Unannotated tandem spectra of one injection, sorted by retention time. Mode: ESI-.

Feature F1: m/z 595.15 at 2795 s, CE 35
#Peak m/z	rel. int.
322.98	23
272.11	13
270.99	100

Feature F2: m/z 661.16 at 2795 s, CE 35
#Peak m/z	rel. int.
601.38	13
600.26	37
599.31	100
516.14	5
515.01	23
500.10	18
499.04	77

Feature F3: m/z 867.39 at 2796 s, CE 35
#Peak m/z	rel. int.
849.07	4
848.00	8
847.10	7
833.66	3
823.10	28
822.38	17
820.87	12
819.55	5
797.97	3
762.95	3
711.11	6
709.94	16
670.14	3
669.08	11
668.11	33
661.32	20
660.63	3
659.23	5
620.50	4
619.25	100
617.28	3
601.24	7
553.90	4
525.03	4
508.03	5
507.03	7
499.26	5
465.10	4

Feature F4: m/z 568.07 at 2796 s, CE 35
#Peak m/z	rel. int.
533.73	3
524.13	4
522.89	6
521.82	11
520.80	7
507.06	4
500.85	9
498.63	8
349.07	4
347.88	100
327.32	4
304.07	18
271.22	5
219.01	8
207.05	24

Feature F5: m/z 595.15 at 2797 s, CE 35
#Peak m/z	rel. int.
324.13	3
323.02	24
271.98	14
271.04	100

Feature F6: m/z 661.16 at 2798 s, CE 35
#Peak m/z	rel. int.
615.31	3
601.43	11
600.32	42
599.35	100
516.15	4
515.04	18
500.15	18
499.09	79
496.93	4

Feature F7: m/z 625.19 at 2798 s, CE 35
#Peak m/z	rel. int.
607.05	8
580.09	3
579.06	7
461.11	5
460.19	19
353.06	20
336.08	4
283.01	3
272.15	10
271.00	100
251.07	7

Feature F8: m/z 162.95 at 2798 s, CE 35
#Peak m/z	rel. int.
162.87	100
144.82	6
132.09	4
126.92	37
125.85	8
124.91	27
119.04	20
117.92	4
99.91	3
90.90	5

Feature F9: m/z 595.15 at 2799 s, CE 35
#Peak m/z	rel. int.
323.00	21
272.10	11
271.03	100

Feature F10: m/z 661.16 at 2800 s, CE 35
#Peak m/z	rel. int.
601.26	11
600.29	38
599.30	100
515.02	9
500.10	14
499.05	57

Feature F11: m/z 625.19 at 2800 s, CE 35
#Peak m/z	rel. int.
607.01	4
475.17	3
460.11	9
352.97	18
272.17	9
271.04	100
251.08	6

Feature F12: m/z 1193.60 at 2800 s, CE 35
#Peak m/z	rel. int.
1150.41	7
1149.39	100

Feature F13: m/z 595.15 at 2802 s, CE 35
#Peak m/z	rel. int.
322.99	22
271.96	14
270.99	100

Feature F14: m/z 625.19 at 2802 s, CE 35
#Peak m/z	rel. int.
607.04	4
475.05	4
460.16	7
353.07	23
272.10	10
270.98	100
251.00	7

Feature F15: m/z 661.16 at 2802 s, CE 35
#Peak m/z	rel. int.
613.27	3
601.31	13
600.34	33
599.32	100
515.11	4
500.08	11
498.96	36

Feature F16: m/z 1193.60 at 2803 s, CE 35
#Peak m/z	rel. int.
1150.46	7
1149.33	100
1147.21	4

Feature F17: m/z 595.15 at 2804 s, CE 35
#Peak m/z	rel. int.
323.03	20
271.93	14
271.02	100

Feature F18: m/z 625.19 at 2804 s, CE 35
#Peak m/z	rel. int.
607.01	7
475.07	3
460.09	3
354.12	3
352.99	21
272.04	9
271.04	100
251.05	5

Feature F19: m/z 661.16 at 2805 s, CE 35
#Peak m/z	rel. int.
601.34	12
600.32	34
599.30	100
500.05	6
499.00	22

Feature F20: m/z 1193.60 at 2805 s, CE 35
#Peak m/z	rel. int.
1150.40	7
1149.37	100
1147.34	4

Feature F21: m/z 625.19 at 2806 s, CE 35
#Peak m/z	rel. int.
607.09	4
354.10	3
353.07	19
272.09	11
271.01	100
251.07	4

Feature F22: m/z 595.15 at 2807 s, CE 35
#Peak m/z	rel. int.
324.05	3
322.99	21
272.01	11
270.99	100

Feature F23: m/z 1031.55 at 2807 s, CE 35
#Peak m/z	rel. int.
987.36	100
986.31	3
985.22	7

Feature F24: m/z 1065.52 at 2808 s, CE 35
#Peak m/z	rel. int.
1048.46	4
1047.32	13
1021.26	6
1020.30	6
1019.20	7
934.35	42
933.28	100
916.35	5
915.38	11
904.39	23
903.37	47
885.31	5
772.42	8
771.37	21
717.44	5
610.37	10
609.30	38
591.37	3

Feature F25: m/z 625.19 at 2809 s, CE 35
#Peak m/z	rel. int.
607.21	5
581.26	5
353.00	24
272.05	12
271.01	100
250.93	4

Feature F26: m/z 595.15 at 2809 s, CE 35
#Peak m/z	rel. int.
526.88	6
524.83	5
323.08	25
272.00	16
271.02	100

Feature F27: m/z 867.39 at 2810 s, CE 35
#Peak m/z	rel. int.
848.12	5
847.13	6
822.98	100
822.35	12
821.06	9
819.64	6
804.99	13
762.89	4
711.12	3
709.94	14
703.10	5
669.05	5
668.10	23
661.21	21
660.46	5
619.29	13
524.77	7
507.08	4
499.22	25
457.25	6
382.78	7
340.91	10
322.85	11
262.90	6

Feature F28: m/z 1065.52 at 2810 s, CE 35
#Peak m/z	rel. int.
1048.33	7
1047.30	14
1021.35	4
1020.29	9
1019.35	9
1017.16	5
934.44	37
933.31	100
916.13	6
915.26	10
904.47	22
903.29	52
886.30	4
885.19	6
772.43	9
771.39	19
753.35	4
718.29	3
717.23	12
610.30	11
609.34	31
591.25	5

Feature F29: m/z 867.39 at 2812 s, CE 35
#Peak m/z	rel. int.
847.14	6
822.90	100
804.94	12
762.96	6
711.01	3
709.96	9
668.17	11
661.12	22
660.47	4
619.29	14
524.72	4
499.15	17
457.29	5
340.96	8
322.77	9
304.79	3
262.90	5

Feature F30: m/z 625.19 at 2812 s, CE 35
#Peak m/z	rel. int.
607.19	4
596.14	3
581.00	7
578.94	7
566.23	4
556.52	3
463.26	4
353.11	23
272.07	12
271.01	100
251.01	12

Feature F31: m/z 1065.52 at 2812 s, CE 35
#Peak m/z	rel. int.
1048.41	6
1047.33	13
1021.21	6
1020.08	5
934.42	36
933.34	100
916.40	7
915.26	14
904.45	19
903.27	46
772.36	9
771.36	25
753.46	3
717.35	9
610.45	9
609.29	28
591.16	4

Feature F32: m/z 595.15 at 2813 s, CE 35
#Peak m/z	rel. int.
576.58	3
574.24	5
550.94	4
549.88	4
548.35	5
535.20	4
534.34	6
526.73	19
524.84	5
453.02	3
449.06	3
323.90	3
322.96	35
305.12	3
272.09	17
270.97	100
207.03	4

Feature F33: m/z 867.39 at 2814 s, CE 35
#Peak m/z	rel. int.
846.90	3
822.91	100
805.07	10
762.94	4
710.18	5
703.24	4
669.14	3
668.07	10
661.05	27
619.18	15
499.27	18
457.34	4
382.77	6
340.87	11
322.85	7
262.78	6

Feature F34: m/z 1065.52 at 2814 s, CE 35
#Peak m/z	rel. int.
1048.43	6
1047.37	11
1021.31	6
1020.46	10
1019.07	7
934.41	40
933.36	100
915.36	7
904.37	25
903.30	50
885.18	4
772.26	10
771.29	24
717.31	10
610.29	6
609.23	35

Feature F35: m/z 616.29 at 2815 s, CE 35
#Peak m/z	rel. int.
307.07	8
306.04	100
288.09	3
272.10	6
254.03	4

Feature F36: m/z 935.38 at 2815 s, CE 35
#Peak m/z	rel. int.
917.45	5
916.26	4
915.28	5
911.90	4
891.68	9
890.77	19
889.49	13
888.79	100
887.20	8
870.98	5
867.17	5
865.88	6
865.12	6
847.27	9
845.88	4
785.83	4
772.59	5
771.23	11
769.35	3
728.04	7
727.02	14
725.98	14
700.81	3
686.89	3
685.07	4
628.49	4
520.94	6
448.32	3

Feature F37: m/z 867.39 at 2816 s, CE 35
#Peak m/z	rel. int.
847.01	3
822.94	100
804.95	14
711.00	3
709.94	10
703.05	6
668.07	12
661.05	34
619.22	11
506.98	4
499.25	14
457.27	6
382.64	4
340.88	11
323.00	5
322.38	3
262.78	6

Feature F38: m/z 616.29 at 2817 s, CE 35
#Peak m/z	rel. int.
307.12	7
306.03	100
288.06	4
272.09	4
254.12	5

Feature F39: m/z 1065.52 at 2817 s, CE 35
#Peak m/z	rel. int.
1048.41	9
1047.36	14
1021.14	9
1020.20	7
1019.46	8
1018.66	4
934.45	35
933.36	100
916.44	6
915.39	8
905.68	4
904.39	17
903.32	57
772.28	11
771.37	22
753.10	3
717.28	9
705.42	3
610.34	10
609.23	31
591.42	4

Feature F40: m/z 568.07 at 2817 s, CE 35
#Peak m/z	rel. int.
544.69	4
536.09	4
522.58	4
521.84	6
508.82	5
500.70	5
498.96	4
347.87	100
304.11	12
207.05	19

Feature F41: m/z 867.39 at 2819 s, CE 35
#Peak m/z	rel. int.
849.17	5
834.95	4
824.00	5
822.95	100
822.34	16
821.04	7
804.80	14
715.03	3
710.00	17
703.13	3
669.01	5
668.07	18
661.34	31
660.69	9
642.78	3
619.18	15
601.00	5
524.81	5
506.88	5
499.22	12
382.75	6
340.76	11
322.89	12
322.03	4
304.61	3
262.90	4

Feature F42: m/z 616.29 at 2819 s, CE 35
#Peak m/z	rel. int.
306.88	8
305.94	100
288.04	4
272.09	5
254.05	5

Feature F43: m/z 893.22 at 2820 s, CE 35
#Peak m/z	rel. int.
847.25	6
622.21	21
621.07	100
610.10	7
609.02	34
313.10	4

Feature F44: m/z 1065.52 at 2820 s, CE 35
#Peak m/z	rel. int.
1048.38	5
1047.42	13
1045.33	3
1021.17	7
1020.23	5
1019.44	5
934.40	46
933.34	100
915.31	13
905.83	3
904.46	17
903.27	49
775.06	5
772.43	6
771.37	21
717.35	4
610.38	11
609.26	35
591.44	3

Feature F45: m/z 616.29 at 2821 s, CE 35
#Peak m/z	rel. int.
571.12	3
307.15	7
306.04	100
287.81	3
272.09	5
254.12	5

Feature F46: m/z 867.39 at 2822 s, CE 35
#Peak m/z	rel. int.
849.21	10
848.16	6
847.03	6
843.25	4
833.27	9
824.00	4
822.99	100
821.09	9
820.27	4
804.91	9
711.92	4
711.10	17
709.98	30
703.20	7
669.12	15
668.06	40
661.07	52
619.25	10
608.05	7
601.09	6
525.00	14
507.00	8
499.06	10
457.25	9
382.82	6
340.97	11
322.86	7
321.81	4

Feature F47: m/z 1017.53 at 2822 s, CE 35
#Peak m/z	rel. int.
974.16	5
973.23	100
972.11	4
971.16	9

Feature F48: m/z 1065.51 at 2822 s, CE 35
#Peak m/z	rel. int.
1048.24	11
1047.33	12
1021.31	5
1020.39	6
1019.57	4
1018.94	8
934.31	46
933.36	100
916.29	4
915.28	11
905.89	3
904.39	29
903.25	54
885.47	5
775.08	7
772.38	6
771.25	19
753.26	4
718.26	3
717.18	10
673.09	3
610.26	10
609.26	27
591.37	5

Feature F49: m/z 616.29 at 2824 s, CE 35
#Peak m/z	rel. int.
570.97	5
569.90	3
569.06	5
307.12	7
306.11	100
271.92	5
254.09	5

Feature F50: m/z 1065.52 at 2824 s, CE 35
#Peak m/z	rel. int.
1048.48	11
1047.34	14
1021.13	5
1020.02	6
1019.14	6
934.41	52
933.28	100
916.42	8
915.47	6
905.83	4
904.33	17
903.36	48
902.72	5
885.52	5
775.21	7
772.30	10
771.32	21
753.37	5
718.23	4
717.33	7
610.32	6
609.25	30
591.25	5

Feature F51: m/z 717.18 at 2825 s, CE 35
#Peak m/z	rel. int.
671.99	7
670.98	13
649.25	5
556.18	4
555.04	13
538.12	27
537.04	100
445.01	5
283.03	11
271.04	4

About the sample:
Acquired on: Thermo Scientific LTQ FT
